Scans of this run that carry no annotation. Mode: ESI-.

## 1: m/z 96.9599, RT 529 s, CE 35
mz,intensity
54.0593,3
78.9587,56
79.9570,46
96.9598,100

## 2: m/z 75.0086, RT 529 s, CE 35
mz,intensity
51.9755,19
58.6955,17
59.4407,18
62.0737,21
64.5916,16
68.3844,20
75.0084,100

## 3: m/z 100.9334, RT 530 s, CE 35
mz,intensity
51.0018,16
78.9648,19
83.9305,41
100.9333,100

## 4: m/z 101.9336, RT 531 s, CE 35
mz,intensity
56.5621,78
59.6228,92
62.1261,75
64.8462,99
66.3086,84
74.3958,100
79.6604,83
85.8879,74

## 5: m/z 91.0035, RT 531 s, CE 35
mz,intensity
68.0764,89
72.4786,99
87.5593,100
87.9727,93
88.6205,100

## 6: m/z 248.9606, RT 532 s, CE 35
mz,intensity
53.9643,4
68.9935,6
68.9954,46
96.9598,5
111.0017,3
112.9853,100
129.0547,4
162.8757,4

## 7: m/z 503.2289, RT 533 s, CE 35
mz,intensity
69.9736,36
103.1178,39
237.1939,40
247.1835,44
323.8552,50
324.8626,40
384.0468,48
388.9988,100
420.5110,40
503.2288,85

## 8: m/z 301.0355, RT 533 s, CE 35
mz,intensity
199.0509,29
200.0547,23
201.0574,17
209.0356,20
210.0398,12
211.0410,19
211.0515,27
212.0547,21
213.0565,26
237.0304,49
238.0341,42
239.0361,100
256.0444,12
257.0463,33

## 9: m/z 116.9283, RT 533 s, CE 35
mz,intensity
73.0293,4
99.9255,100
100.9256,3
116.9282,85

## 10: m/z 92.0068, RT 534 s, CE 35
mz,intensity
50.0263,97
52.5831,86
58.9988,100
60.8756,87
63.0119,87
64.6329,86
72.1189,88

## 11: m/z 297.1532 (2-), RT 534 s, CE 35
mz,intensity
79.9570,4
87.4396,3
96.9597,6
118.0295,5
159.0329,3
173.5329,10
173.5424,23
183.0117,22
184.0194,8
197.0273,3
251.1288,6
297.1528,100
336.3584,3
475.2906,3

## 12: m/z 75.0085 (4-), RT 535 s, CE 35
mz,intensity
70.7449,6
75.0084,100
84.4670,6
94.4792,7
130.0884,7
149.9816,13
149.9991,13
173.5370,33

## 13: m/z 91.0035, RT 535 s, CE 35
mz,intensity
51.3338,74
51.9743,80
63.1359,79
67.2025,78
67.2296,77
72.3235,86
76.7912,100

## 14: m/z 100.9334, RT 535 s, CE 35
mz,intensity
75.8727,24
83.9306,45
97.9385,21
100.9334,100

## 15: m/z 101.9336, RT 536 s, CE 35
mz,intensity
52.8959,62
82.0513,62
83.0517,65
92.0246,55
99.9256,100

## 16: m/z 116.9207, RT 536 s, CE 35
mz,intensity
73.0292,6
99.9255,100
100.9257,3

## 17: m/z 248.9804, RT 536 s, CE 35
mz,intensity
52.0752,4
57.0200,4
68.9954,37
84.9906,3
106.9639,4
112.9853,100
149.9605,3
149.9692,6
149.9781,6
149.9865,8
149.9955,8
150.0041,5
150.0122,4
150.1813,3

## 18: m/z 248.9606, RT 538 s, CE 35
mz,intensity
68.9954,35
76.0229,4
79.9570,8
94.0738,4
112.9853,100
162.1996,4
170.8766,4
179.2088,4
205.8105,4

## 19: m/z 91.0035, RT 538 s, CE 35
mz,intensity
50.0116,83
86.7923,100
89.0048,87

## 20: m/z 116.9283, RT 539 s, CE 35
mz,intensity
73.0292,5
99.9255,100
116.9282,80

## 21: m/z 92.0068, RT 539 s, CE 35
mz,intensity
54.8421,93
58.6976,92
64.5326,95
65.6068,92
87.5086,100

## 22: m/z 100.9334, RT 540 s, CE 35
mz,intensity
53.2342,23
67.2321,23
74.2325,23
80.5369,24
83.9306,58
98.1445,26
100.9333,100

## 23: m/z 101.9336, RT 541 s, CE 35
mz,intensity
51.9172,79
54.4801,92
56.1690,98
57.0069,82
59.2458,100
64.7762,86

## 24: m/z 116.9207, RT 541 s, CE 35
mz,intensity
73.0291,5
99.9255,100
100.9258,3

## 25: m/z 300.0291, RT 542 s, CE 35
mz,intensity
108.0452,4
181.0405,3
182.0436,7
184.0593,4
199.0510,15
200.0546,30
209.0354,12
210.0387,29
211.0502,19
212.0544,32
237.0303,30
238.0339,100
255.0408,9
256.0445,34

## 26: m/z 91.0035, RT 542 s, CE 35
mz,intensity
54.5667,85
58.8024,89
60.9831,83
65.5303,100
85.4513,87

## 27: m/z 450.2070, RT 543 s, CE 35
mz,intensity
52.9716,23
78.9588,100
84.9435,22
130.0871,73
136.8916,31
209.9577,21
260.0761,36
261.8934,25
302.7516,23
336.9465,22
450.2066,53

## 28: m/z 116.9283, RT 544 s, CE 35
mz,intensity
73.0292,4
99.9255,100
100.9256,4
116.9282,86

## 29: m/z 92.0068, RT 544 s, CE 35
mz,intensity
53.8271,78
62.4397,87
62.9185,86
65.4155,93
67.8097,87
68.1128,84
69.8594,85
71.8874,86
80.4699,100
82.5670,98
90.4771,84

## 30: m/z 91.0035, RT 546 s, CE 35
mz,intensity
53.6903,97
54.4430,84
58.6128,84
58.9247,91
84.1001,100

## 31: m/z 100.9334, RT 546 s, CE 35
mz,intensity
52.3745,18
53.2006,17
53.7386,17
54.5077,16
56.7709,16
61.8387,16
63.7169,17
64.6390,18
76.3165,18
83.9306,54
86.2456,19
98.2724,16
100.9332,100

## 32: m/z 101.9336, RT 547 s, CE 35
mz,intensity
52.2722,100
52.9913,88
54.7063,90

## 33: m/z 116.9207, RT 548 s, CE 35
mz,intensity
73.0292,6
99.9255,100

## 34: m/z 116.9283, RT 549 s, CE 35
mz,intensity
73.0292,4
99.9255,100
100.9257,5
116.9282,93

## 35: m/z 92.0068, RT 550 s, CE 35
mz,intensity
62.9907,96
72.1010,97
75.0082,94
84.8638,100

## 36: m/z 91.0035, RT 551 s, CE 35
mz,intensity
50.7374,89
57.5481,83
58.2629,99
63.1719,84
88.6217,100

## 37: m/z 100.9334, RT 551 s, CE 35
mz,intensity
50.9987,19
70.9830,19
83.9306,48
100.9333,100

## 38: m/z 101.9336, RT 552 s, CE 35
mz,intensity
66.5005,99
76.0414,100

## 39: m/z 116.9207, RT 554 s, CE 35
mz,intensity
73.0291,3
99.9255,100
100.9257,4

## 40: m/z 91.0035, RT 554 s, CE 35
mz,intensity
57.5256,84
57.6744,80
71.6235,82
73.0574,90
78.5093,89
80.7241,88
86.7919,92
88.8038,100

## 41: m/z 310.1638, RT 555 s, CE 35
mz,intensity
70.9791,4
96.9598,5
118.9659,7
146.9608,54
174.9557,76
181.1593,22
183.0121,18
224.1653,7
225.1497,22
242.1759,98
243.1600,4
244.1317,4
246.1473,7
264.1578,100

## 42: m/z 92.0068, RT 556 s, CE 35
mz,intensity
61.6214,100
73.7020,81

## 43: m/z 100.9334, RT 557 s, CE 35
mz,intensity
65.3125,12
66.5517,12
72.5233,10
75.5191,12
83.9306,32
100.9333,100

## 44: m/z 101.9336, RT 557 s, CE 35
mz,intensity
50.9240,66
61.9506,63
83.9306,100

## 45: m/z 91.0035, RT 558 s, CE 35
mz,intensity
56.9356,88
57.0810,84
57.8884,88
58.9858,85
59.9921,85
60.9829,85
62.9041,89
63.8911,84
65.9209,89
70.0770,86
78.9471,84
82.0127,86
85.9595,100
88.0463,85

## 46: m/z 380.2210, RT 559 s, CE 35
mz,intensity
72.8967,74
80.9744,74
81.9753,58
91.8802,66
100.9335,80
155.0626,80
312.1718,100
313.0971,72
334.2595,72
338.8633,67

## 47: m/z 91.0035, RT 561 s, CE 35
mz,intensity
51.9461,82
54.0426,96
61.6378,100
68.9248,92
81.1815,94

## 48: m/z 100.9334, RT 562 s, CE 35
mz,intensity
54.9020,11
83.9306,34
100.9332,100

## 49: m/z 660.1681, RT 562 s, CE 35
mz,intensity
100.9333,3
511.1588,16
526.1819,9
570.1721,100

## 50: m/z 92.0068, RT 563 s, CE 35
mz,intensity
50.4827,100
52.8590,82
60.3287,83
73.4563,92
76.1894,84
87.3227,79

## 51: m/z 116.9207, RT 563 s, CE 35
mz,intensity
73.0291,4
99.9255,100
100.9257,5

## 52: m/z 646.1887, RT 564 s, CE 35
mz,intensity
71.1027,5
100.9339,7
103.8993,6
116.9284,9
135.0082,7
319.7370,7
437.8861,6
475.9891,6
511.1588,28
526.1823,10
570.1722,100
617.6521,7

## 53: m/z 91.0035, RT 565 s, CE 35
mz,intensity
62.3125,94
65.7750,98
75.7134,100
75.8943,93
78.1338,88
85.4113,90

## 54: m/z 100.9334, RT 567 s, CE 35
mz,intensity
57.0342,12
62.9735,13
83.9306,27
100.9333,100

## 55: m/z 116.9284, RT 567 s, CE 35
mz,intensity
73.0292,3
99.9255,100
100.9258,4
116.9282,77

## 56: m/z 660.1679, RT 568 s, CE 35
mz,intensity
57.9682,4
70.8900,4
79.0979,3
79.9386,3
105.0058,4
119.1411,4
121.9625,3
285.2077,6
369.2112,4
511.1585,17
526.1833,5
570.1719,100

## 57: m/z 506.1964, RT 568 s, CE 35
mz,intensity
100.9333,100
130.9439,51

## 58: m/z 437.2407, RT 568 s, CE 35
mz,intensity
61.9881,100

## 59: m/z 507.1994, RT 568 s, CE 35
mz,intensity
100.9333,100
101.9335,39
130.9439,45
131.9438,17
279.2324,4

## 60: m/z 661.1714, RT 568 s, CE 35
mz,intensity
56.9926,18
62.0180,19
92.0255,18
100.8859,18
101.9509,18
171.9028,18
277.3146,26
285.2071,27
378.8423,22
531.0969,20
554.6379,23
571.1755,100

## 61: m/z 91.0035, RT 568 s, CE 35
mz,intensity
55.0647,100
61.4501,80
75.6307,81
82.7867,74

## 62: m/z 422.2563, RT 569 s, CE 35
mz,intensity
374.2448,15
375.2480,39
376.2508,100

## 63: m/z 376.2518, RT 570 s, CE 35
mz,intensity
84.9267,2
172.8296,2
232.1085,2
278.7710,2
282.0635,2
284.7357,2
290.1852,2
291.1919,2
355.2241,2
366.4425,2
369.3101,2
376.2508,100

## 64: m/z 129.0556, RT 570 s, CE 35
mz,intensity
85.0292,7
97.9312,12
98.9389,100
106.9172,4
109.8427,4
121.8596,4
129.0554,6

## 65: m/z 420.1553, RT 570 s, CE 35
mz,intensity
374.2451,100

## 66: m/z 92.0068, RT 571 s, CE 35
mz,intensity
50.9945,90
51.9256,88
55.5570,100
62.0438,100

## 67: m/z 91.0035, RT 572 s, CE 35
mz,intensity
50.5448,100
58.7493,85
78.6759,97
79.5332,80

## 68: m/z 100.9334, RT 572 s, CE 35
mz,intensity
53.3892,14
58.7218,14
83.9306,52
100.9333,100

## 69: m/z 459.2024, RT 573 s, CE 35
mz,intensity
89.8954,48
125.0969,66
151.0104,52
174.9560,100
187.0971,84
227.7725,46
246.2941,52
329.8492,49
333.9208,59
345.3048,48
373.1454,53
413.0547,57

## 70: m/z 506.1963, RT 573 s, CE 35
mz,intensity
100.9334,100
130.9439,51

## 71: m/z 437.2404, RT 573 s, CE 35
mz,intensity
61.9881,100

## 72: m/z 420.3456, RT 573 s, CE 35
mz,intensity
374.2450,100
375.2480,8

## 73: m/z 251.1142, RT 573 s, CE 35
mz,intensity
79.9572,81
156.0076,45
192.9962,43
233.1036,100

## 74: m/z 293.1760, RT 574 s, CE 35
mz,intensity
71.0136,8
177.0918,4
192.1154,7
205.1232,6
220.1468,46
221.1546,100
236.1053,64
293.1761,5

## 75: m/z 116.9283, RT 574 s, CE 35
mz,intensity
73.0291,3
99.9255,100
100.9257,6
116.9282,80

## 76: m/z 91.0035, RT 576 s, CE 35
mz,intensity
58.5088,95
59.2857,100
63.2071,95
64.3710,87
69.9943,77
77.6391,93
85.6472,94

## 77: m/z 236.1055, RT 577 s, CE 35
mz,intensity
86.0980,10
101.9409,27
102.9487,12
107.0374,100
145.9303,12
148.0527,21
160.0036,9
177.0917,49
192.1029,82
192.1154,40
213.1603,9
236.1053,81

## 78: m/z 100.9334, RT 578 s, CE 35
mz,intensity
56.4623,11
78.5851,11
82.4221,11
83.9306,31
95.7671,10
100.9333,100

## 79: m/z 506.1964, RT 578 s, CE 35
mz,intensity
100.9333,100
130.9439,51

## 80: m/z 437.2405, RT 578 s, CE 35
mz,intensity
61.9881,100
78.9587,3
152.9955,4

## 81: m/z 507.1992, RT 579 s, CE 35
mz,intensity
100.9333,100
101.9335,41
130.9439,47
131.9438,21
152.9955,3
279.2328,10

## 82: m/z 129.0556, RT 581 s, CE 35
mz,intensity
85.0295,4
97.9311,9
98.9388,100

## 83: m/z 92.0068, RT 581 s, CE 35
mz,intensity
50.4743,82
52.6782,82
52.7573,84
56.9690,84
65.5402,100
73.5401,79
73.8380,79
78.0985,84

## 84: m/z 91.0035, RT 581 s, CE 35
mz,intensity
60.0613,89
60.0884,96
70.8815,99
76.0874,100
87.9913,98

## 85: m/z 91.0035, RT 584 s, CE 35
mz,intensity
58.3535,95
58.7951,94
62.7915,100
64.1443,100
64.7918,98

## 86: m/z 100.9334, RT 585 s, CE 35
mz,intensity
56.0599,13
64.0851,12
71.0724,13
83.9306,51
91.0444,14
100.9333,100

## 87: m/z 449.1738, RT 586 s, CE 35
mz,intensity
61.9882,11
74.0245,10
78.9589,26
86.0945,8
110.9850,14
134.1372,7
138.8916,7
167.0111,19
281.2484,100
320.1320,9
374.0448,9

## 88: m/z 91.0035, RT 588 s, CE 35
mz,intensity
50.4408,93
59.5306,90
63.2837,81
63.6393,96
77.0926,100
85.0032,86
85.4128,89

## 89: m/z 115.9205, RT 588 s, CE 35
mz,intensity
99.9255,100
115.9204,79

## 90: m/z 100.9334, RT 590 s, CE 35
mz,intensity
67.5107,10
68.5432,13
68.7346,10
79.6152,11
81.7499,12
83.9306,38
85.6292,10
100.9333,100

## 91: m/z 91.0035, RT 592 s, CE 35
mz,intensity
50.6818,69
51.8839,62
51.9199,100
54.0147,63
54.3499,66
61.1154,66
68.9588,61
71.5978,71
72.2430,64
80.3360,67

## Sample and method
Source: Homo sapiens
MS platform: Thermo Fusion Tribrid Orbitrap
Study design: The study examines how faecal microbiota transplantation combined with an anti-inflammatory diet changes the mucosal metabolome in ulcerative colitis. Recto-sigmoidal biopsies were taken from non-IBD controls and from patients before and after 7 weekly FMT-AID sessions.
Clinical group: ulcerative colitis
Treatment: after FMT-AID
Material: colon biopsy
Run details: sample source: Biopsy; factor: Post-FMT
Project: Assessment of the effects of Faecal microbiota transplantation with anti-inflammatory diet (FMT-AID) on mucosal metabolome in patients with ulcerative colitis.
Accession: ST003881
